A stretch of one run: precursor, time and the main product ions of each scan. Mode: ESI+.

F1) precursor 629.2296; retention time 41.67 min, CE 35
#mass/charge	INTENSITY
305.129	2
585.228	10
586.326	3
593.784	40
611.883	100

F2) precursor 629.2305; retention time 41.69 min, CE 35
#mass/charge	INTENSITY
305.114	2
585.198	11
586.243	5
593.890	41
611.349	14
611.966	100

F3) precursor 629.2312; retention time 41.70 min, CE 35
#mass/charge	INTENSITY
305.127	2
585.215	12
586.217	4
593.737	43
611.867	100

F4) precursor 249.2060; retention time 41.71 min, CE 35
#mass/charge	INTENSITY
101.066	6
114.965	34
117.015	12
173.020	100
174.071	6
175.006	6
231.027	5

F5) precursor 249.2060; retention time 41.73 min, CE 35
#mass/charge	INTENSITY
114.974	38
117.059	13
173.073	100
175.178	5
231.082	4

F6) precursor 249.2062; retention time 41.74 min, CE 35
#mass/charge	INTENSITY
101.099	5
173.034	100
174.128	4
174.984	5
231.170	6

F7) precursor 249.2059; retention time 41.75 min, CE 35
#mass/charge	INTENSITY
101.116	7
115.066	33
117.094	10
172.994	100
174.026	5
175.100	8
231.186	4

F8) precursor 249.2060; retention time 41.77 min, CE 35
#mass/charge	INTENSITY
101.065	5
115.077	32
117.064	11
173.034	100
175.034	6
231.108	5

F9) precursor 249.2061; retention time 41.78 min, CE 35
#mass/charge	INTENSITY
101.012	6
114.990	33
173.046	100
174.195	6
175.117	5
231.155	5

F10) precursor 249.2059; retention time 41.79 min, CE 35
#mass/charge	INTENSITY
101.047	5
114.987	30
117.142	12
173.032	100
175.065	6
231.154	5

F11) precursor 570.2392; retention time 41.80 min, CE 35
#mass/charge	INTENSITY
212.973	4
230.954	41
248.826	51
250.000	5
260.869	9
273.033	6
285.069	6
302.932	12
305.172	12
320.854	6
370.857	8
388.911	58
389.938	8
406.211	15
406.929	100
408.033	11
423.979	12
424.819	87
425.961	12
460.046	7
535.097	26
552.962	14

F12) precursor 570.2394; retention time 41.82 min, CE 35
#mass/charge	INTENSITY
213.014	6
231.069	46
248.849	50
260.918	10
273.053	5
285.090	5
302.914	12
305.096	8
320.802	5
370.902	8
388.359	10
389.018	64
389.984	7
406.242	18
406.901	99
408.011	10
424.022	13
424.842	100
425.940	9
460.105	5
535.014	20
552.857	13

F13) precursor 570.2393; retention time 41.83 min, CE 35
#mass/charge	INTENSITY
212.989	4
230.961	39
243.259	3
248.853	48
249.875	4
260.887	6
273.077	4
285.034	3
302.846	13
305.065	6
371.056	5
388.988	65
390.016	7
394.054	3
406.104	21
406.871	95
408.034	13
424.752	100
425.803	9
460.069	6
534.881	13
552.905	9

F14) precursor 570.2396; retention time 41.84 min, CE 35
#mass/charge	INTENSITY
213.112	4
230.976	51
243.039	4
248.833	51
260.897	11
267.146	4
273.089	5
285.011	5
302.914	12
305.131	5
320.987	5
370.830	6
388.972	68
390.000	8
406.318	23
406.944	86
407.934	11
424.743	100
425.887	12
460.121	6
534.881	12
552.729	7

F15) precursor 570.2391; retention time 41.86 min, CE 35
#mass/charge	INTENSITY
213.054	5
230.940	45
231.918	6
248.297	4
248.942	42
260.875	9
267.178	2
273.175	5
285.237	3
302.824	10
341.119	3
370.963	3
388.967	57
389.992	7
406.078	7
406.865	96
408.017	12
424.723	100
425.851	9
460.091	4
535.098	4
553.023	6

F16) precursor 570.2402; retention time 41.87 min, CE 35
#mass/charge	INTENSITY
213.042	5
230.969	51
248.830	46
249.948	4
261.071	7
273.226	7
284.909	4
302.941	9
320.799	7
371.192	7
388.918	62
390.043	10
406.242	27
406.940	100
408.076	10
424.066	11
424.761	98
425.791	11
442.202	4
460.166	6
535.120	5
553.060	5

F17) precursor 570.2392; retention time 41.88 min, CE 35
#mass/charge	INTENSITY
213.142	5
230.935	49
232.000	3
248.997	42
249.952	3
260.937	9
272.981	6
285.152	5
303.039	16
320.777	5
371.128	8
388.932	67
390.092	8
393.980	4
406.122	15
406.860	100
407.937	15
424.745	100
425.962	13
460.084	7
534.763	6
552.847	3

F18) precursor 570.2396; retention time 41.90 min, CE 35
#mass/charge	INTENSITY
188.968	3
212.890	5
230.948	39
249.006	39
250.067	3
261.207	4
273.064	5
302.789	12
320.884	4
370.863	9
388.945	65
390.028	7
405.883	10
406.849	100
407.910	11
424.730	100
425.808	9
441.984	3
460.078	8
524.863	3
534.965	5
552.913	5

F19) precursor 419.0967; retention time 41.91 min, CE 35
#mass/charge	INTENSITY
287.064	100
288.098	4

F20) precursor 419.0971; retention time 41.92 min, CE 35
#mass/charge	INTENSITY
287.045	100
288.163	5

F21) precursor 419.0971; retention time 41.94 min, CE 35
#mass/charge	INTENSITY
287.103	100
288.153	3

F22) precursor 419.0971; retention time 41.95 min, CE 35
#mass/charge	INTENSITY
287.048	100
288.081	4

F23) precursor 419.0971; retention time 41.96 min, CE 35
#mass/charge	INTENSITY
287.067	100

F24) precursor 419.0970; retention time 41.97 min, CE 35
#mass/charge	INTENSITY
287.023	100
288.008	4

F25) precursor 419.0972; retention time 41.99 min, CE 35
#mass/charge	INTENSITY
287.035	100
288.081	5

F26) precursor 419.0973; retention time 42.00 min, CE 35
#mass/charge	INTENSITY
287.084	100
288.081	5

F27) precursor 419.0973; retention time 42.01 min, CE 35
#mass/charge	INTENSITY
287.108	100
288.097	4

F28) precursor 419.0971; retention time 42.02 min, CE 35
#mass/charge	INTENSITY
287.086	100
288.176	5

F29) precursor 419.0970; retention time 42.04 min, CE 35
#mass/charge	INTENSITY
287.055	100
288.175	4

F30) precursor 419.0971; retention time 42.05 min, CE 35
#mass/charge	INTENSITY
287.067	100
288.135	5

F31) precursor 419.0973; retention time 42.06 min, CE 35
#mass/charge	INTENSITY
287.066	100
288.092	5

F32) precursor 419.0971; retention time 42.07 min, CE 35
#mass/charge	INTENSITY
287.066	100
288.186	4

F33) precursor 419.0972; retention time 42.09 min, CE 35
#mass/charge	INTENSITY
287.036	100
288.171	4

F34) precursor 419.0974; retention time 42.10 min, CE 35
#mass/charge	INTENSITY
287.048	100
288.156	5

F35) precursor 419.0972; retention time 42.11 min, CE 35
#mass/charge	INTENSITY
287.096	100
288.181	5

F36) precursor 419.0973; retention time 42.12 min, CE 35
#mass/charge	INTENSITY
287.054	100
288.194	4

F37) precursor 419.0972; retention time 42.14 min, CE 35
#mass/charge	INTENSITY
287.028	100
288.094	3

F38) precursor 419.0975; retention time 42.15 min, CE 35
#mass/charge	INTENSITY
287.087	100
288.217	3

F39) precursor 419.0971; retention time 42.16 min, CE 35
#mass/charge	INTENSITY
287.011	100
288.118	4

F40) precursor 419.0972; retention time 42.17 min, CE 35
#mass/charge	INTENSITY
287.081	100
288.180	4

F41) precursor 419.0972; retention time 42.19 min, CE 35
#mass/charge	INTENSITY
287.073	100
288.170	5

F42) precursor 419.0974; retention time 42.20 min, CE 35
#mass/charge	INTENSITY
287.036	100
288.108	5

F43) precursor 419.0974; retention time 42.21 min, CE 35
#mass/charge	INTENSITY
287.061	100
288.157	3

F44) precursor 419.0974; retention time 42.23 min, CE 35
#mass/charge	INTENSITY
287.048	100
288.084	5

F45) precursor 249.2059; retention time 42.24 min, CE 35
#mass/charge	INTENSITY
101.009	5
114.986	36
116.996	14
172.988	100
174.078	5
174.966	6
231.004	7

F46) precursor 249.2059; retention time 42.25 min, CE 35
#mass/charge	INTENSITY
101.037	5
114.989	32
117.147	10
133.138	3
173.025	100
174.217	4
175.039	6
231.039	5

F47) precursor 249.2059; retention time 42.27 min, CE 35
#mass/charge	INTENSITY
101.068	4
114.981	30
117.150	12
173.034	100
175.184	5
231.079	4

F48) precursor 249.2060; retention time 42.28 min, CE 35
#mass/charge	INTENSITY
115.014	31
117.000	10
173.007	100
173.967	4
175.026	6
230.923	6

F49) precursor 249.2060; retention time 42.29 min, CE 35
#mass/charge	INTENSITY
101.015	6
115.000	36
117.054	10
173.031	100
174.155	7
175.095	6
230.953	5

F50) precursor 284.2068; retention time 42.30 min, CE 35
#mass/charge	INTENSITY
239.067	100
240.096	7

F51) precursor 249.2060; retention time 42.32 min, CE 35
#mass/charge	INTENSITY
114.978	31
173.031	100
174.063	5
175.027	9
231.034	5

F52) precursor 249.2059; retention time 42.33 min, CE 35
#mass/charge	INTENSITY
101.077	6
114.925	31
117.047	12
173.029	100
174.221	3
175.113	5
231.201	5

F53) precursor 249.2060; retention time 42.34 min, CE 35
#mass/charge	INTENSITY
115.005	31
117.095	13
173.007	100
174.025	4
175.067	6
229.180	3
231.104	5

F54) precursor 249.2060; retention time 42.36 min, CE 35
#mass/charge	INTENSITY
101.077	7
114.979	30
116.906	15
133.130	2
172.989	100
174.013	6
175.062	7
229.130	4
231.014	5

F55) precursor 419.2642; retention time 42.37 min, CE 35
#mass/charge	INTENSITY
143.162	10
157.176	2
203.176	7
221.211	20
239.199	37
256.751	5
287.091	100
288.170	7
304.988	4
383.132	12
400.122	3
400.920	25

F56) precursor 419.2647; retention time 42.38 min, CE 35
#mass/charge	INTENSITY
157.156	3
203.171	12
221.134	31
238.984	69
256.981	7
287.069	100
288.165	7
304.991	6
383.118	19
399.471	3
400.815	47

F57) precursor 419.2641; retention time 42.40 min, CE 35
#mass/charge	INTENSITY
143.171	27
147.191	2
157.100	5
163.196	3
203.244	21
221.183	44
239.044	100
256.838	11
287.067	95
304.992	7
365.206	2
383.141	24
399.844	6
400.829	68

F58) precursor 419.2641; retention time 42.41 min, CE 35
#mass/charge	INTENSITY
143.115	33
157.096	5
163.204	4
203.168	26
221.133	57
239.234	100
257.216	7
287.072	95
288.254	3
305.035	10
365.255	5
373.227	2
383.165	30
400.226	17
401.007	76

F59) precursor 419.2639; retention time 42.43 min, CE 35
#mass/charge	INTENSITY
143.147	26
163.183	2
203.193	21
221.185	43
239.045	100
256.971	10
287.133	53
288.163	3
305.010	8
347.131	3
365.181	3
383.178	20
400.803	60

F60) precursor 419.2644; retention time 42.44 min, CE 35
#mass/charge	INTENSITY
143.103	26
157.196	6
161.126	2
203.134	18
221.163	46
239.060	100
257.075	9
287.079	48
305.086	8
365.152	3
383.079	23
400.317	17
400.934	53

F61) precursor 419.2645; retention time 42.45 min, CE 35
#mass/charge	INTENSITY
143.115	29
147.182	3
161.105	2
163.185	3
203.134	21
221.143	51
239.138	100
256.948	13
287.059	50
305.173	9
347.279	3
365.131	2
383.155	25
400.842	83

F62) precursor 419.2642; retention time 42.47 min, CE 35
#mass/charge	INTENSITY
133.139	2
157.179	5
161.182	3
203.180	21
221.129	48
239.013	100
257.009	11
287.067	50
304.937	8
347.163	2
365.256	4
383.163	25
400.253	16
401.037	56

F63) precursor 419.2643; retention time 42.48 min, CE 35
#mass/charge	INTENSITY
133.156	3
143.125	26
161.207	2
203.210	23
221.250	51
239.048	100
256.316	3
257.023	10
287.101	53
288.150	2
305.065	9
347.341	3
365.228	4
383.188	27
399.443	2
400.773	68

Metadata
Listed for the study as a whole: Lotus japonicus, blank sample
MS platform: LTQ-FT (Thermo Fisher Scientific)
Run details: organism: Lotus japonicus; tissue: flower; ecotype: MG-20
Project: Lotus japonicus flower metabolite analysis
